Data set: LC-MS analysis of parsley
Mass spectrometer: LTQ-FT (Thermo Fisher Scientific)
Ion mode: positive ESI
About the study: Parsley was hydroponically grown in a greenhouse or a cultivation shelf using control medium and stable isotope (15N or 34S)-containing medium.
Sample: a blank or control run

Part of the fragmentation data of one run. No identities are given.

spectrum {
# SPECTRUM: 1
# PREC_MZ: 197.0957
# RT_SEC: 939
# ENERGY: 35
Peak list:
• 104.9095   100.0
• 119.0270   36.6
• 155.9505   3.2
• 179.1235   5.3
}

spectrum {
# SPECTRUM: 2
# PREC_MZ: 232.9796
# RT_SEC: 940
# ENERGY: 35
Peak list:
• 176.9473   4.2
• 191.8299   100.0
• 194.9412   3.9
• 209.8675   17.6
• 214.9942   4.6
• 218.0282   13.3
}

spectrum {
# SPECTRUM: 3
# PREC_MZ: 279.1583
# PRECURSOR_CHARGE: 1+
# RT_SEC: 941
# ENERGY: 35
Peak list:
• 148.9202   30.8
• 167.0095   5.1
• 204.8398   100.0
• 235.1542   2.1
• 236.2347   2.3
• 237.8079   15.8
• 251.1833   2.5
• 260.9637   9.2
}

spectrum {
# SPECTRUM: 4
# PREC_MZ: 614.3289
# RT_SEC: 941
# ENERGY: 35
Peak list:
• 476.4238   17.7
• 487.9056   28.7
• 537.5955   17.8
• 550.8358   28.7
• 567.6332   43.6
• 570.7986   65.4
• 572.9084   26.9
• 596.0045   100.0
• 596.7809   33.0
• 597.4408   31.1
}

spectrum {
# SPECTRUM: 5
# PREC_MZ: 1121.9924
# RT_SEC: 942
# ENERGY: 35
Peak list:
• 654.2021   6.4
• 666.2079   6.7
• 678.2106   5.7
• 766.3627   5.1
• 778.1789   6.9
• 878.1624   19.3
• 879.0378   5.2
• 890.2019   29.0
• 990.1782   100.0
• 991.0018   7.6
}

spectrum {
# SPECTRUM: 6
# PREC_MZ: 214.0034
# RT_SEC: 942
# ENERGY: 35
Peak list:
• 68.9553   6.0
• 127.0903   2.6
• 130.9462   2.6
• 158.0295   20.4
• 171.1104   5.1
• 172.8731   100.0
• 181.0826   2.6
• 190.7815   4.8
• 196.1232   26.5
• 197.1869   4.1
}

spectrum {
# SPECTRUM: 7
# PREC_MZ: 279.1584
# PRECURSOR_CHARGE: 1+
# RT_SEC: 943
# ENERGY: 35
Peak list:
• 148.9657   26.4
• 166.9823   7.9
• 204.9278   100.0
• 236.2279   2.4
• 237.8652   15.2
• 261.0157   13.0
}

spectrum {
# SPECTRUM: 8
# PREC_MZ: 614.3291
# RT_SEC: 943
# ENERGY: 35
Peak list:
• 442.1989   17.9
• 463.3738   30.0
• 485.8364   28.1
• 511.1143   21.8
• 532.1641   18.2
• 568.1076   100.0
• 569.1005   51.6
• 588.9166   40.0
• 597.6228   25.8
• 598.7840   46.7
}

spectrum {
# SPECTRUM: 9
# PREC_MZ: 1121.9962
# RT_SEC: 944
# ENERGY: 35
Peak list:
• 678.0184   5.0
• 766.2336   6.3
• 778.2053   10.2
• 779.1478   5.3
• 790.2524   8.7
• 878.1583   14.2
• 879.2424   6.6
• 890.1592   29.0
• 990.2185   100.0
• 991.1443   10.9
}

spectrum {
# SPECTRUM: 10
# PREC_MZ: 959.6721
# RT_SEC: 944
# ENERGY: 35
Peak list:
• 591.1157   37.9
• 941.7028   100.0
}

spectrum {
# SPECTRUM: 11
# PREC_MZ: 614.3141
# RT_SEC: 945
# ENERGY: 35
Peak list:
• 525.6363   18.7
• 541.2463   46.6
• 568.3155   26.6
• 570.8908   35.4
• 578.8267   100.0
• 591.9874   50.9
• 593.9561   34.7
• 596.2904   23.6
• 596.9651   18.6
• 602.7115   23.6
}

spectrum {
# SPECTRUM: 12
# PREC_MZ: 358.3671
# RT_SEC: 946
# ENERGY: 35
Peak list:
• 102.0964   51.1
• 105.9902   74.3
• 253.2928   17.4
• 286.3003   42.1
• 305.0662   15.2
• 312.1603   53.6
• 313.0462   22.0
• 316.9897   100.0
• 317.9931   12.7
• 342.9654   19.8
}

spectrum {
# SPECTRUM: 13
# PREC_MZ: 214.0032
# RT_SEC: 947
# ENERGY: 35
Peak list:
• 69.0300   6.4
• 88.1074   2.7
• 127.1442   5.7
• 140.8586   2.5
• 157.9353   20.5
• 171.0216   5.7
• 172.9484   100.0
• 185.0684   3.7
• 196.0588   35.3
• 197.1777   5.3
}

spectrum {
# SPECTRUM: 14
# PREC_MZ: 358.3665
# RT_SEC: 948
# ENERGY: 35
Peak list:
• 101.9809   7.0
• 106.0965   18.5
• 315.3734   23.5
• 316.7382   4.5
• 317.3409   6.3
• 317.9631   6.0
• 318.9587   7.9
• 326.8663   5.0
• 339.8557   100.0
• 341.4012   46.1
}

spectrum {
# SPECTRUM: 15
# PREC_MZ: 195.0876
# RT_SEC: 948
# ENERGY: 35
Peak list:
• 89.0188   4.2
• 110.0671   4.3
• 124.0291   3.5
• 133.0955   3.6
• 138.0565   100.0
• 151.1207   8.0
• 163.0378   10.0
• 167.0851   4.6
• 176.9307   87.1
• 180.9682   3.4
}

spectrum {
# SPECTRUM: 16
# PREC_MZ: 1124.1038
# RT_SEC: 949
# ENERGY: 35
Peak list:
• 463.0552   12.0
• 878.6567   10.8
• 990.2263   28.3
• 991.2520   100.0
• 992.3008   13.4
}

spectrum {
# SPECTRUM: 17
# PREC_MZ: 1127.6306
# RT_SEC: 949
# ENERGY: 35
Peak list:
• 1089.5250   100.0
}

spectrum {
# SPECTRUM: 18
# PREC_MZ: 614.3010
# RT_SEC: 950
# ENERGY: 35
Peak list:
• 454.4637   17.2
• 553.1126   12.3
• 571.0149   14.6
• 571.9583   9.7
• 572.9907   52.3
• 573.8533   21.6
• 588.7496   13.2
• 595.8106   100.0
• 596.8358   25.0
• 604.7468   10.5
}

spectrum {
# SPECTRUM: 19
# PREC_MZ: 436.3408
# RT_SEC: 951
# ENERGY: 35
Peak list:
• 279.2803   3.5
• 380.7453   3.9
• 390.9677   100.0
• 395.3930   4.8
• 412.7479   2.7
• 417.8369   19.2
• 418.8502   6.4
}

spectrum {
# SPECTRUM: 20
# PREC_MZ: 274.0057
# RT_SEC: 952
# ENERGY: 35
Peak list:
• 149.1369   16.9
• 228.2141   10.5
• 231.2584   24.1
• 232.9709   61.1
• 245.2527   13.3
• 246.1055   18.1
• 255.1640   46.8
• 256.1399   100.0
• 256.9832   11.6
• 266.2098   12.7
}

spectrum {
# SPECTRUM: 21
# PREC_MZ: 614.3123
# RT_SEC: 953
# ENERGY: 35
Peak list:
• 380.8861   22.4
• 547.8719   18.8
• 567.9639   22.7
• 572.3477   19.5
• 574.5475   46.5
• 577.7371   26.8
• 578.9610   100.0
• 586.7082   42.5
• 590.6212   19.1
• 595.5704   85.9
}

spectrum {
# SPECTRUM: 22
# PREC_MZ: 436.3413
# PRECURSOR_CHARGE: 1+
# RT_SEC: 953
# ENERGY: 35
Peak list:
• 148.8074   3.1
• 279.0098   2.3
• 391.0802   100.0
• 395.0599   4.5
• 418.0941   10.1
• 418.9581   5.4
}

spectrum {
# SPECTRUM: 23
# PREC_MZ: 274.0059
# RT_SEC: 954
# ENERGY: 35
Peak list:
• 123.8450   17.0
• 163.0648   23.3
• 217.1534   29.5
• 229.2917   15.7
• 232.9128   67.0
• 237.1268   19.5
• 250.8981   77.9
• 256.1147   100.0
• 256.9857   19.3
• 257.9866   21.1
}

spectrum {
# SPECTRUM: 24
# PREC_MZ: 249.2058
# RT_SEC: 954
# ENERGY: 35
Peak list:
• 101.0360   7.4
• 115.1460   19.9
• 117.0226   13.6
• 172.9599   100.0
• 174.9324   6.7
• 193.1504   8.4
• 203.0361   8.2
• 207.9989   15.1
• 221.0509   10.4
• 231.0503   41.5
}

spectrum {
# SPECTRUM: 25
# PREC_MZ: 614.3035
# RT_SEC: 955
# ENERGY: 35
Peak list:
• 270.2277   57.8
• 358.3227   44.2
• 518.1769   35.7
• 537.2608   39.1
• 567.6088   37.1
• 568.6219   100.0
• 572.9739   44.9
• 573.9451   59.5
• 595.2933   32.1
• 596.2585   52.1
}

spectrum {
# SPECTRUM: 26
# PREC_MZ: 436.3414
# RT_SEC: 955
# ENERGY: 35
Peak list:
• 149.1460   3.6
• 391.0566   100.0
• 394.8820   6.2
• 417.0112   4.1
• 418.1774   10.2
• 419.0136   3.3
}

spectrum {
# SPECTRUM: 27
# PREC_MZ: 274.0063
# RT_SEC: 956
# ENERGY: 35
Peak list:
• 146.8723   13.8
• 149.1668   24.3
• 193.1179   11.1
• 217.1012   9.8
• 232.2426   15.3
• 233.0371   45.1
• 244.9754   16.7
• 255.0393   42.9
• 256.0622   100.0
• 257.2917   22.3
}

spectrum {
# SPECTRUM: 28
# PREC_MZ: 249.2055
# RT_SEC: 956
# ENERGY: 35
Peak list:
• 100.9862   6.0
• 115.0184   25.7
• 117.0076   7.7
• 172.9513   100.0
• 175.0554   13.1
• 193.1071   10.3
• 203.0456   13.9
• 207.9912   15.8
• 221.0387   12.0
• 231.0568   40.6
}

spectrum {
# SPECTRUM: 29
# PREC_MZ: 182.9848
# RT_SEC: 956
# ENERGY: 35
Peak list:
• 141.8322   100.0
• 159.8850   2.1
• 165.0410   2.8
}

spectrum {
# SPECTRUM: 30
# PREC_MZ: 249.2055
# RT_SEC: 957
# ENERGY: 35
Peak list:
• 100.9174   9.8
• 114.9074   41.8
• 116.9950   17.2
• 173.0407   100.0
• 175.0481   9.6
• 193.1313   19.9
• 203.0017   13.5
• 208.1282   16.4
• 209.0394   15.9
• 231.0317   43.9
}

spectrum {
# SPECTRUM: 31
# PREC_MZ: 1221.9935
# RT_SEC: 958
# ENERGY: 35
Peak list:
• 766.3336   4.7
• 866.2568   10.2
• 867.0283   4.9
• 878.0355   13.2
• 890.2532   7.7
• 978.1677   39.2
• 990.2094   53.6
• 1070.1598   4.3
• 1090.1693   100.0
• 1091.2128   9.1
}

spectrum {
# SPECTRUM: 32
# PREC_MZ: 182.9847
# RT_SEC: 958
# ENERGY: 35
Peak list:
• 141.8835   100.0
• 164.9734   3.6
}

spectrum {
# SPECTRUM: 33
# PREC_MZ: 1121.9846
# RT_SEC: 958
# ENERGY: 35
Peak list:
• 746.2358   7.3
• 766.1074   3.4
• 778.1966   21.1
• 779.3504   5.4
• 878.2085   12.6
• 889.9810   20.9
• 969.9977   2.7
• 990.0608   100.0
• 991.1982   5.4
• 1119.6788   3.5
}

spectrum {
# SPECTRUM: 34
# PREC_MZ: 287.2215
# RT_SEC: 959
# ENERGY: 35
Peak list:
• 198.9752   14.3
• 223.1408   6.3
• 224.9581   20.2
• 231.2700   10.3
• 245.2682   9.9
• 246.1360   15.7
• 255.0184   13.6
• 263.8574   9.4
• 269.1698   100.0
• 269.8176   18.7
}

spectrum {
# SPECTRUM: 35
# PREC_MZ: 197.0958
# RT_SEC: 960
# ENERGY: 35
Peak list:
• 104.9657   100.0
• 118.9337   37.6
• 155.9493   2.4
• 179.1068   4.6
}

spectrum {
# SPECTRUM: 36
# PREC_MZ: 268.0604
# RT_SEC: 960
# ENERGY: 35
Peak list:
• 155.9746   2.9
• 185.1244   3.8
• 212.0763   100.0
• 225.2716   4.3
• 226.9533   13.7
• 239.7496   5.0
• 244.9285   6.5
• 250.0773   32.7
• 252.1184   6.4
}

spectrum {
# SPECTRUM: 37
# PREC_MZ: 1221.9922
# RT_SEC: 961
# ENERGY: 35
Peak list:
• 778.1116   16.1
• 866.1876   7.3
• 878.0746   33.4
• 890.1141   31.6
• 970.1067   8.1
• 978.0171   44.3
• 979.0143   10.5
• 990.2826   74.6
• 1089.7637   31.4
• 1090.3685   100.0
}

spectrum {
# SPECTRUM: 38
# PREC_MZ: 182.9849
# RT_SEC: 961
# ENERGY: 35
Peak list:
• 141.9093   100.0
• 165.0384   3.8
}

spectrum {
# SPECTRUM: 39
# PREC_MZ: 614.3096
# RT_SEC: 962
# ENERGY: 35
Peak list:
• 466.0612   45.8
• 538.1279   45.3
• 543.3293   26.2
• 550.9077   26.1
• 563.2025   68.1
• 567.7263   20.4
• 568.8375   59.2
• 588.6306   23.8
• 595.1835   84.4
• 596.4094   100.0
}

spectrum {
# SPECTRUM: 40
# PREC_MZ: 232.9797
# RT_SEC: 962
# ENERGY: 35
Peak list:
• 176.9646   5.8
• 191.8387   100.0
• 194.9657   2.6
• 209.7710   20.7
• 215.1416   3.8
• 217.9231   12.4
}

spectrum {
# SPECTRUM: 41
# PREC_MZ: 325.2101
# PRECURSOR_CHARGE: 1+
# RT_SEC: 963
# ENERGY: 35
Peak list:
• 213.1607   3.6
• 268.1732   61.6
• 269.1641   100.0
• 306.9836   2.9
}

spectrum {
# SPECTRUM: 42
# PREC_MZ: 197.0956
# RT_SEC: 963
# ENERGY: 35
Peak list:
• 104.9383   100.0
• 119.0463   36.6
• 155.8561   2.1
• 178.9122   4.9
}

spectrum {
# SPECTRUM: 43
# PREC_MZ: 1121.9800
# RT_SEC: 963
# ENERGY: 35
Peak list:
• 666.0357   4.8
• 678.1656   3.2
• 778.0907   16.2
• 790.0176   10.6
• 878.2240   23.7
• 879.2828   9.9
• 890.1339   13.5
• 891.3876   4.6
• 990.1945   100.0
• 991.1733   12.7
}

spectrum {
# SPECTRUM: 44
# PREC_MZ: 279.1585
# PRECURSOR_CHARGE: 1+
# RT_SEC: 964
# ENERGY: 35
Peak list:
• 148.9860   41.4
• 166.9898   7.8
• 205.0113   100.0
• 223.0530   3.0
• 237.8130   15.6
• 251.2396   2.3
• 260.9887   12.1
}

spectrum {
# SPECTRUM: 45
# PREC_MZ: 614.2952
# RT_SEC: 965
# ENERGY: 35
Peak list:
• 517.2496   18.8
• 518.2229   75.0
• 540.9398   25.4
• 568.9705   88.2
• 570.6483   52.2
• 571.3661   44.3
• 572.9636   14.1
• 591.6020   100.0
• 595.7792   40.6
• 596.7270   34.9
}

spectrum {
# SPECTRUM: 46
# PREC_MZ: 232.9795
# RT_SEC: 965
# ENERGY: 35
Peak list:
• 176.8855   3.8
• 191.9085   100.0
• 194.8877   3.8
• 209.8797   18.3
• 215.1030   4.1
• 217.9844   16.0
}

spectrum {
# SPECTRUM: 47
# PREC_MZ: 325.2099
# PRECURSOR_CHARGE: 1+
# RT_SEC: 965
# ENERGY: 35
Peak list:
• 212.1584   3.0
• 213.1002   2.0
• 268.1395   62.9
• 269.1779   100.0
• 307.0629   2.7
}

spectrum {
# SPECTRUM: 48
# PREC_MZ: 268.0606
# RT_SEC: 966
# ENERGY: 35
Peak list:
• 97.1079   2.3
• 108.9769   2.1
• 212.1001   100.0
• 223.9939   4.2
• 225.1033   4.8
• 226.8581   24.6
• 240.0312   5.4
• 249.1884   3.3
• 250.0826   13.6
• 252.0517   5.5
}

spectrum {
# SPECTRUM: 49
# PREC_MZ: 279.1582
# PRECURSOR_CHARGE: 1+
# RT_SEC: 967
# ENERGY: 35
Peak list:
• 148.9826   33.4
• 167.0657   10.7
• 204.8116   100.0
• 223.2574   2.2
• 237.8770   16.8
• 261.0146   12.8
}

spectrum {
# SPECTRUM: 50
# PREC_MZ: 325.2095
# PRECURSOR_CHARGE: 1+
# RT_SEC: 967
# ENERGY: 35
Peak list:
• 212.1787   3.2
• 268.1662   68.0
• 269.2898   100.0
• 283.9053   2.4
}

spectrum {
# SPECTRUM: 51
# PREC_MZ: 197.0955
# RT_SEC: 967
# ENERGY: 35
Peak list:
• 104.9484   100.0
• 119.0310   33.8
• 140.9433   2.6
• 179.0932   5.3
}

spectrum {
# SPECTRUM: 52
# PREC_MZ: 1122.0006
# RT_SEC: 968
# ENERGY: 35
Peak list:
• 455.7059   3.6
• 460.9995   3.6
• 646.0927   5.7
• 778.1143   25.0
• 779.3062   6.7
• 878.2788   39.2
• 890.2389   33.3
• 970.3589   7.5
• 990.1587   100.0
• 991.3141   10.0
}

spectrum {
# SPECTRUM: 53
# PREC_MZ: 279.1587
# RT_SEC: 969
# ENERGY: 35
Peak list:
• 149.0220   33.8
• 167.0461   4.8
• 204.8876   100.0
• 237.2970   3.7
• 237.9170   10.1
• 261.0314   9.2
}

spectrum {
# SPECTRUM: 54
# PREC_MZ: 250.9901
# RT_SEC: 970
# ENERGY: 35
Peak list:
• 174.9922   15.3
• 180.1644   9.4
• 208.8724   45.7
• 210.0659   46.2
• 223.0018   8.9
• 227.9274   18.5
• 231.9937   11.3
• 233.0585   100.0
• 234.0745   7.6
• 235.0065   9.4
}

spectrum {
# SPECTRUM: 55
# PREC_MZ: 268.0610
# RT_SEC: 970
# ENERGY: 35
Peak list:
• 94.9557   4.5
• 182.9954   3.0
• 212.1571   100.0
• 226.8949   26.8
• 239.9243   8.9
• 244.8441   12.4
• 249.2478   5.4
• 250.0253   24.5
• 252.1620   8.9
• 258.0755   3.8
}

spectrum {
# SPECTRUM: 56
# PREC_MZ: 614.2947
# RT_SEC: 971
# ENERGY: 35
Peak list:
• 541.0569   28.5
• 558.1202   35.8
• 568.3221   61.4
• 573.6874   58.6
• 575.3104   34.4
• 585.9265   28.0
• 586.7014   36.8
• 596.4081   52.9
• 597.3897   100.0
• 600.3611   65.6
}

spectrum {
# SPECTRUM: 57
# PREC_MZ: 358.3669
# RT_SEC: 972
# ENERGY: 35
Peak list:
• 106.0882   4.0
• 314.2848   4.7
• 315.2084   2.4
• 317.6937   2.9
• 338.8454   2.8
• 340.3745   100.0
}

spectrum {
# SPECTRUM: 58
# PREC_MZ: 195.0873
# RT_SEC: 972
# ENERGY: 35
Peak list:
• 89.0534   4.6
• 110.0514   3.6
• 133.0522   4.9
• 138.0136   100.0
• 150.9306   5.6
• 153.9250   3.4
• 163.0130   5.7
• 167.1022   4.4
• 176.8946   67.4
• 179.0430   6.1
}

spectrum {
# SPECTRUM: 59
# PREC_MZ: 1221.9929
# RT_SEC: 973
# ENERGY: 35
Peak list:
• 666.1323   5.7
• 778.3342   5.5
• 878.2781   21.7
• 889.8887   5.4
• 958.0808   5.7
• 978.1210   20.2
• 990.1918   41.8
• 1090.2218   100.0
• 1091.3401   4.7
• 1202.2009   4.4
}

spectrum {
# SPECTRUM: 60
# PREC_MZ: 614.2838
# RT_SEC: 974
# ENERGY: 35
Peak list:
• 485.3514   28.5
• 516.0527   26.2
• 522.6454   51.5
• 568.1006   28.5
• 584.9520   20.0
• 585.9641   36.7
• 593.4689   46.7
• 595.6015   100.0
• 596.2933   19.8
• 605.5713   41.0
}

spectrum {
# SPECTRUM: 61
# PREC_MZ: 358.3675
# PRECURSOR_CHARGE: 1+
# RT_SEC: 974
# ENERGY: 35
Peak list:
• 106.0396   8.7
• 294.7970   2.1
• 315.3888   3.2
• 317.0476   12.7
• 323.2051   3.8
• 326.2497   3.0
• 330.9084   3.7
• 334.8320   4.0
• 339.7425   100.0
• 343.1516   2.9
}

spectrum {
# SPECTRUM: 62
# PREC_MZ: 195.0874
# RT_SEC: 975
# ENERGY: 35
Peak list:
• 110.1245   3.0
• 124.0948   2.5
• 132.9753   5.7
• 137.9982   100.0
• 151.1582   5.0
• 153.0444   2.5
• 163.1004   4.8
• 165.1656   2.8
• 176.9653   55.3
• 178.9651   2.5
}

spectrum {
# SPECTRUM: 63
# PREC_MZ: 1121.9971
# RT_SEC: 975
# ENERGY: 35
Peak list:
• 766.1636   9.1
• 767.2461   6.9
• 778.0712   20.1
• 858.2428   7.5
• 878.1777   32.2
• 879.1643   13.0
• 890.1953   40.3
• 989.6252   10.6
• 990.2329   100.0
• 991.1205   9.3
}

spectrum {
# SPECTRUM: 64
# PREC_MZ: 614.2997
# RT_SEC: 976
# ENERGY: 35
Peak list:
• 483.8201   35.8
• 499.7697   31.6
• 526.9247   32.4
• 539.7413   33.6
• 567.7101   47.3
• 572.8741   83.2
• 578.7960   100.0
• 595.3568   88.7
• 596.6762   86.7
• 604.0186   64.9
}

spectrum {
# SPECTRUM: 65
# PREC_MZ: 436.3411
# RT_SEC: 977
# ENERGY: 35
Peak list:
• 279.0336   3.2
• 390.2895   12.9
• 391.1342   100.0
• 395.0764   3.2
• 418.3164   8.6
• 419.1534   8.8
}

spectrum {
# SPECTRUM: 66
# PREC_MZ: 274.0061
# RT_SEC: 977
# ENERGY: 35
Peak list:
• 172.9460   16.0
• 209.0829   7.9
• 214.9421   18.3
• 217.1436   8.5
• 228.0917   23.9
• 232.2201   29.3
• 233.0525   100.0
• 240.8722   14.0
• 255.2210   58.2
• 256.1449   82.4
}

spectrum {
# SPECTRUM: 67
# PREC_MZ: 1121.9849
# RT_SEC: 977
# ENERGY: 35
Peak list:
• 666.2401   7.7
• 775.6570   4.9
• 778.0314   13.1
• 858.0090   10.3
• 878.2341   48.2
• 890.1558   40.8
• 970.1741   13.7
• 990.1716   100.0
• 991.2489   13.8
• 1008.7305   5.3
}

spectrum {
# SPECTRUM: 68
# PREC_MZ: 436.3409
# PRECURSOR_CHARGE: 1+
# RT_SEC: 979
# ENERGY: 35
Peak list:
• 149.1378   4.5
• 167.1229   2.0
• 261.1447   2.7
• 343.6639   2.1
• 391.2359   100.0
• 392.8584   2.1
• 395.0287   9.6
• 401.2778   2.7
• 417.8884   18.6
• 419.0336   14.3
}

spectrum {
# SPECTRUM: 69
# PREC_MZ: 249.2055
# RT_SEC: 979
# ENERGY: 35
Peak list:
• 114.8510   28.8
• 117.0219   29.5
• 133.0707   6.6
• 173.0008   100.0
• 192.9672   10.1
• 202.9428   16.8
• 205.1348   12.1
• 207.9175   9.9
• 220.9488   27.3
• 231.0587   50.0
}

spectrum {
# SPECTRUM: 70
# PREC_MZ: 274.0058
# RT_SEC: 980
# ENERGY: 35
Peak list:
• 203.1847   21.9
• 217.1048   31.2
• 228.0431   28.6
• 230.0343   20.4
• 232.1005   34.9
• 233.1012   88.7
• 245.9888   22.0
• 251.0183   35.8
• 255.3033   71.9
• 255.9736   100.0
}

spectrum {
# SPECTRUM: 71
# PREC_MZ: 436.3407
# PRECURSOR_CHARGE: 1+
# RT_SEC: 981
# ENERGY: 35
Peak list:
• 149.0469   6.1
• 231.1431   2.6
• 245.9894   2.1
• 391.0375   100.0
• 391.7224   2.8
• 417.8846   9.7
• 419.1646   7.0
• 427.0235   2.2
}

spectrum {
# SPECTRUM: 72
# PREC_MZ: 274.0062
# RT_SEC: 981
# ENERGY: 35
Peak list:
• 134.9959   28.2
• 163.0449   18.1
• 216.9728   21.3
• 227.9788   16.1
• 233.0254   100.0
• 243.2932   22.1
• 246.1075   21.9
• 250.8148   35.4
• 253.9044   10.2
• 256.3207   41.3
}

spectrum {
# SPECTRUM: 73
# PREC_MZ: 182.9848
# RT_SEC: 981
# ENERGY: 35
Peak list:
• 141.9597   100.0
• 165.0485   3.5
}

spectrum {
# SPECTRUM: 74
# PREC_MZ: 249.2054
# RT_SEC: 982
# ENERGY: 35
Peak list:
• 100.9918   7.5
• 114.9357   25.4
• 116.9841   11.0
• 173.0465   100.0
• 175.2123   5.9
• 193.0711   5.9
• 203.0494   6.8
• 207.9531   10.7
• 220.9007   10.5
• 230.9524   31.0
}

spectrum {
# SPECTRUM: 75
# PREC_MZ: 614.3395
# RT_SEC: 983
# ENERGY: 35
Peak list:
• 471.0787   30.4
• 575.7697   33.5
• 578.0870   32.2
• 578.8410   31.1
• 581.1122   22.5
• 591.3016   47.1
• 595.6854   100.0
• 596.5132   63.3
• 597.5132   42.4
• 604.6826   51.4
}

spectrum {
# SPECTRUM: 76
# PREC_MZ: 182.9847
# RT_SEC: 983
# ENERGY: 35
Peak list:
• 141.8696   100.0
• 164.9855   4.2
}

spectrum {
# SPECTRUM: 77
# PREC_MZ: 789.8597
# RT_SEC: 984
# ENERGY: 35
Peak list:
• 740.4224   34.3
• 743.7565   26.2
• 762.6427   10.0
• 771.4927   100.0
• 775.0115   15.1
}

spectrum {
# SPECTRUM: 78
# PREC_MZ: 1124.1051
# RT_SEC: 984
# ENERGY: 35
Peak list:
• 441.9018   26.4
• 546.2047   12.4
• 880.1868   64.2
• 892.3890   9.3
• 992.3206   37.9
• 993.1200   21.7
• 1032.6229   14.1
• 1102.0259   100.0
• 1106.8140   75.7
}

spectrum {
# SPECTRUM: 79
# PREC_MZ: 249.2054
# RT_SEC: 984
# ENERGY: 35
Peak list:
• 114.9064   45.6
• 117.1403   5.4
• 173.0409   100.0
• 174.8863   9.9
• 193.0383   10.8
• 203.1697   15.2
• 208.0303   7.8
• 208.9814   11.3
• 221.0836   4.7
• 231.0809   24.2
}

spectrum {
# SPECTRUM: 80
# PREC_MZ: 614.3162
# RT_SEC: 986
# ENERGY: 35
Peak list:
• 402.4027   29.9
• 429.1580   38.1
• 481.1414   23.2
• 509.1057   15.4
• 568.6105   20.8
• 585.5861   47.6
• 586.3768   78.3
• 590.7148   30.1
• 596.5971   100.0
• 599.6816   26.5
}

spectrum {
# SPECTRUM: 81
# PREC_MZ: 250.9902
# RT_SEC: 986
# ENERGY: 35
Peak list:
• 174.9944   17.2
• 180.1375   10.4
• 208.9546   36.2
• 209.9862   38.4
• 223.0826   8.8
• 226.9123   11.3
• 227.9722   13.2
• 232.0433   7.5
• 232.9968   100.0
• 235.0870   10.4
}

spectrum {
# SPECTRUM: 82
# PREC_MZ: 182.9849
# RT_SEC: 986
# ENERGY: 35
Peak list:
• 141.8868   100.0
• 165.0626   3.4
}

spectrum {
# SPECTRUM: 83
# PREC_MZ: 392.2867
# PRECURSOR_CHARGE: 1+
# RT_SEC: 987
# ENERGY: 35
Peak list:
• 149.0610   100.0
• 149.9453   24.6
• 166.9817   17.4
• 168.0720   20.1
• 280.2093   36.4
• 345.9581   14.1
• 350.9472   43.6
• 369.8707   13.2
• 374.1299   15.9
• 377.1416   8.8
}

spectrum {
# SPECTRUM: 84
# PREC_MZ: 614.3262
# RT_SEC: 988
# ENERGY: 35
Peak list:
• 310.2437   33.4
• 500.3429   24.7
• 541.1780   28.8
• 568.1373   62.6
• 570.7918   30.1
• 577.1690   38.2
• 585.9499   75.6
• 595.6325   100.0
• 596.2785   58.5
• 597.0136   40.8
}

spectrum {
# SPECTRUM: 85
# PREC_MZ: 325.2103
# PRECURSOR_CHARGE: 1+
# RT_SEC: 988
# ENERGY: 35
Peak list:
• 212.1165   3.2
• 213.1430   3.4
• 268.2512   78.5
• 269.2057   100.0
• 279.9207   2.1
• 284.0255   2.4
• 307.0806   3.2
}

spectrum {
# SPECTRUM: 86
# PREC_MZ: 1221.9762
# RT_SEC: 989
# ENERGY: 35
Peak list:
• 778.4724   8.4
• 858.1854   5.4
• 878.2339   33.1
• 878.8578   4.6
• 890.0739   16.2
• 978.3129   24.7
• 979.2397   8.8
• 990.1256   46.3
• 1070.2040   10.7
• 1090.0688   100.0
}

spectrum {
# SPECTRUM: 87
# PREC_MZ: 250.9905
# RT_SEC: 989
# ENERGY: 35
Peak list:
• 136.0878   9.3
• 174.0787   9.0
• 175.0083   14.6
• 179.9220   11.1
• 209.1177   32.6
• 210.0656   33.2
• 222.8696   11.9
• 226.9225   13.7
• 233.0112   100.0
• 234.9690   22.7
}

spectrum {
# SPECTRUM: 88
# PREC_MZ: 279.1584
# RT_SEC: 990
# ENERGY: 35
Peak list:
• 148.9457   28.9
• 167.0040   5.7
• 204.8021   100.0
• 236.1671   3.2
• 237.8868   18.3
• 251.0925   4.1
• 260.9972   9.5
}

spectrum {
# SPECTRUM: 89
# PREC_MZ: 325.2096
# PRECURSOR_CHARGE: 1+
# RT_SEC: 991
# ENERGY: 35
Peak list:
• 268.1767   62.4
• 269.1926   100.0
• 307.1256   2.2
}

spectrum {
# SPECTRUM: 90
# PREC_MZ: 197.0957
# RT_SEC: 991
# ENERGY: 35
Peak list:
• 105.0166   100.0
• 119.0333   31.8
• 179.0945   6.7
}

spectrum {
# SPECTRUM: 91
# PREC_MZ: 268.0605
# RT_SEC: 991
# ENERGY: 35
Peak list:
• 139.9527   2.5
• 212.1495   100.0
• 223.9957   2.4
• 225.1868   2.1
• 226.9214   13.9
• 239.9604   2.3
• 244.7756   2.2
• 249.2769   3.8
• 250.0239   17.0
• 252.0842   10.0
}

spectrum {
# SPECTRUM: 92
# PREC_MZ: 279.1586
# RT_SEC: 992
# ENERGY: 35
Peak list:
• 148.9685   22.6
• 167.0222   5.6
• 204.9211   100.0
• 238.0468   6.1
• 261.1068   8.5
}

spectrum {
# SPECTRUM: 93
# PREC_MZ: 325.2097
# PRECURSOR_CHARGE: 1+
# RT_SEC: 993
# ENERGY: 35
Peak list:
• 212.0860   2.8
• 213.0016   2.9
• 268.1799   59.2
• 269.1484   100.0
• 279.8409   2.6
• 307.0771   3.0
}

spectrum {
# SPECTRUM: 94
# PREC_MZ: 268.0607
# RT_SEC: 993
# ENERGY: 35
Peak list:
• 94.9576   2.8
• 212.1416   100.0
• 224.1861   2.1
• 225.2194   2.9
• 226.9922   10.8
• 250.0344   21.1
• 252.1637   6.3
}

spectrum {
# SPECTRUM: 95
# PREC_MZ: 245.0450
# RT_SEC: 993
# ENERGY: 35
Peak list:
• 154.1473   13.1
• 171.0585   13.8
• 187.1609   12.1
• 199.1597   17.8
• 201.9184   10.3
• 203.9866   32.0
• 216.9658   31.2
• 226.2548   16.7
• 227.1102   100.0
• 228.1393   16.2
}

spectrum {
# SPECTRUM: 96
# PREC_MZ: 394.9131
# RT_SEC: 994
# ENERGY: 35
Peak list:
• 149.1262   34.2
• 265.1938   29.5
• 278.7019   21.7
• 338.8971   49.5
• 349.0325   33.5
• 351.7441   46.4
• 353.2556   38.7
• 353.9594   100.0
• 376.6977   32.4
• 386.2707   49.4
}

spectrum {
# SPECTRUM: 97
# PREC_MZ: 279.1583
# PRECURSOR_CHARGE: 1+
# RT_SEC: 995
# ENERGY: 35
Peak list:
• 149.0495   33.8
• 167.0159   5.2
• 205.0349   100.0
• 237.8464   18.8
• 261.0215   12.1
}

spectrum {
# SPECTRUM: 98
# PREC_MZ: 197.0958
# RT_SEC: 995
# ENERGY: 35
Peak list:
• 104.9350   100.0
• 118.9674   36.2
• 156.0345   2.2
• 179.0787   3.9
}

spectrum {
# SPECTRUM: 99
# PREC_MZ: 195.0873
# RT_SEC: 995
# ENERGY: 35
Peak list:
• 88.9328   4.3
• 110.0263   3.4
• 124.0509   2.8
• 133.1450   3.5
• 135.0711   2.1
• 138.0230   100.0
• 151.1824   4.4
• 162.9939   4.5
• 167.0477   3.1
• 176.9217   61.7
}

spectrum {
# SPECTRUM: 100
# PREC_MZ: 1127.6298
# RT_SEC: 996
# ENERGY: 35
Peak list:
• 1015.6155   10.4
• 1053.7772   19.2
• 1101.0518   100.0
• 1112.4716   31.4
}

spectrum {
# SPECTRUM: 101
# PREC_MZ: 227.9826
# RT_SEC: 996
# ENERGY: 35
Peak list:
• 157.1559   2.5
• 170.0502   2.1
• 171.0821   5.1
• 185.0511   2.7
• 186.9181   100.0
• 200.0138   7.3
• 209.9943   11.7
• 212.1176   5.9
• 227.9811   3.2
}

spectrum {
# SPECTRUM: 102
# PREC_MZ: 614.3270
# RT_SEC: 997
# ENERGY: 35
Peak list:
• 313.0757   23.9
• 507.2125   47.6
• 526.5150   33.2
• 540.1998   47.4
• 567.9699   75.4
• 570.0306   49.0
• 579.1350   38.0
• 588.6881   100.0
• 596.0415   23.0
• 599.9367   26.6
}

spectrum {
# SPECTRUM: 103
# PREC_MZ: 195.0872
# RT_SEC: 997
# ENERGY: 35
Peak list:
• 88.9948   4.8
• 110.0565   4.1
• 124.0976   2.3
• 133.0605   3.4
• 138.0166   100.0
• 151.0981   7.3
• 163.0503   5.2
• 167.0433   2.5
• 177.0019   64.8
}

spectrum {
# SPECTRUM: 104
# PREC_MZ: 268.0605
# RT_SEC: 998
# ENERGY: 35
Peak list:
• 183.9499   3.1
• 197.1479   2.8
• 212.0584   100.0
• 225.0554   5.6
• 227.0613   15.2
• 240.2592   4.4
• 249.2796   6.8
• 250.1130   20.8
• 252.1485   13.2
• 252.9729   3.6
}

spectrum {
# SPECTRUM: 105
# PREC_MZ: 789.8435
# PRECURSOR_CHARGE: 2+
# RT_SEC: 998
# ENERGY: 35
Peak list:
• 704.9356   100.0
• 746.9223   39.7
• 754.0092   84.2
• 771.7892   88.6
• 788.0441   18.1
• 826.2929   17.1
}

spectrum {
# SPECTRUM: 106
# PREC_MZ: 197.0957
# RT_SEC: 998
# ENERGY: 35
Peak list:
• 104.9413   100.0
• 118.8991   39.2
• 178.9656   5.8
}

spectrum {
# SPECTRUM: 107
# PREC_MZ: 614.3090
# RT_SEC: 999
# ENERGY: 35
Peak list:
• 375.9203   9.1
• 567.6859   19.5
• 572.6609   40.9
• 578.0391   58.3
• 578.8380   20.0
• 587.0068   37.4
• 595.5058   100.0
• 596.1750   14.5
• 597.3738   22.1
}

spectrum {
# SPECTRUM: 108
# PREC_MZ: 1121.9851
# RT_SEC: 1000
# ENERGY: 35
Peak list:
• 667.3281   3.1
• 678.2642   5.4
• 766.0539   6.2
• 778.1788   11.0
• 878.1420   22.1
• 879.1134   6.1
• 890.2244   28.3
• 891.1975   3.2
• 990.1880   100.0
• 991.2755   6.6
}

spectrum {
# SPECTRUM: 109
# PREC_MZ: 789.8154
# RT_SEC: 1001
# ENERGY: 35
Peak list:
• 596.0316   51.0
• 681.7454   30.4
• 741.9389   19.6
• 753.8741   60.9
• 761.6422   57.3
• 762.7426   33.1
• 763.3560   25.0
• 768.6407   27.7
• 771.5626   77.4
• 772.2699   100.0
}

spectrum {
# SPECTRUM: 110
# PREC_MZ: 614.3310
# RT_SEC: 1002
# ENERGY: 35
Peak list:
• 243.1762   25.2
• 272.0720   24.1
• 526.0670   47.5
• 538.3456   26.7
• 567.8447   34.9
• 569.8746   50.5
• 572.9537   64.2
• 577.8416   64.8
• 596.3093   100.0
• 597.3151   40.3
}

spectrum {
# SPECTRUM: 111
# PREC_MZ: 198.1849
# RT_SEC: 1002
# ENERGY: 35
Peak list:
• 81.0386   54.0
• 83.0102   95.5
• 93.0807   56.8
• 95.0181   53.9
• 97.0910   100.0
• 104.9513   72.5
• 105.9585   66.4
• 106.9663   56.4
• 121.0800   58.0
• 179.9982   59.5
}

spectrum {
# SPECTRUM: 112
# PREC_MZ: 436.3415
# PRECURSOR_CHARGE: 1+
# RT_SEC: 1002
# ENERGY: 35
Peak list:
• 149.0416   2.9
• 279.0675   4.2
• 362.9750   4.2
• 391.1662   100.0
• 394.8125   8.7
• 417.9271   8.9
• 418.8881   3.4
}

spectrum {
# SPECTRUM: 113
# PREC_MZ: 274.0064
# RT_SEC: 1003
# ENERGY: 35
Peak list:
• 175.1934   10.7
• 202.9683   30.0
• 217.0742   10.8
• 230.2798   15.3
• 231.0078   19.6
• 233.0037   59.1
• 242.2950   10.0
• 245.0161   19.8
• 250.7728   42.8
• 256.0911   100.0
}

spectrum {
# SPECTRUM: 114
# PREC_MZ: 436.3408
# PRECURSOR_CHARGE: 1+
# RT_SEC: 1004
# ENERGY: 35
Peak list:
• 148.9983   2.5
• 364.7361   2.4
• 390.4805   17.3
• 391.1844   100.0
• 394.8538   5.4
• 412.2821   2.4
• 417.9232   3.4
• 419.1519   3.4
• 426.8423   4.1
}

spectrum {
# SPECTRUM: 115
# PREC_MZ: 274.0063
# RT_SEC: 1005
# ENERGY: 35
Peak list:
• 156.9344   10.8
• 171.1834   17.8
• 172.9109   11.3
• 190.2210   11.1
• 230.2417   19.8
• 231.0197   13.5
• 232.9673   100.0
• 250.8430   37.7
• 255.2758   50.7
• 256.0769   85.2
}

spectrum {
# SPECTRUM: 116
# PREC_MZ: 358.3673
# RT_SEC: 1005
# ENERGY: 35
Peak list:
• 106.0065   21.0
• 312.2109   15.0
• 314.2070   14.9
• 314.9697   11.5
• 315.7083   11.0
• 316.9399   16.4
• 317.8214   13.2
• 330.1165   10.4
• 338.0319   7.9
• 339.9164   100.0
}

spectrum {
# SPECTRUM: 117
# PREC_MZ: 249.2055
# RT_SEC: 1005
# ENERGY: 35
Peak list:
• 100.9459   7.1
• 114.8965   39.9
• 116.8993   14.4
• 173.0757   100.0
• 193.1120   19.9
• 203.1276   12.7
• 205.0892   9.7
• 207.9705   14.7
• 221.1572   8.9
• 230.9394   38.0
}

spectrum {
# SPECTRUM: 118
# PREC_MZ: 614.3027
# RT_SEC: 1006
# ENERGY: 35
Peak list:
• 295.3420   28.1
• 356.1520   27.7
• 549.5825   20.2
• 568.0209   82.7
• 572.9251   100.0
• 596.1397   97.9
• 597.3754   30.7
• 600.1797   55.0
• 603.0014   21.3
• 612.7189   20.2
}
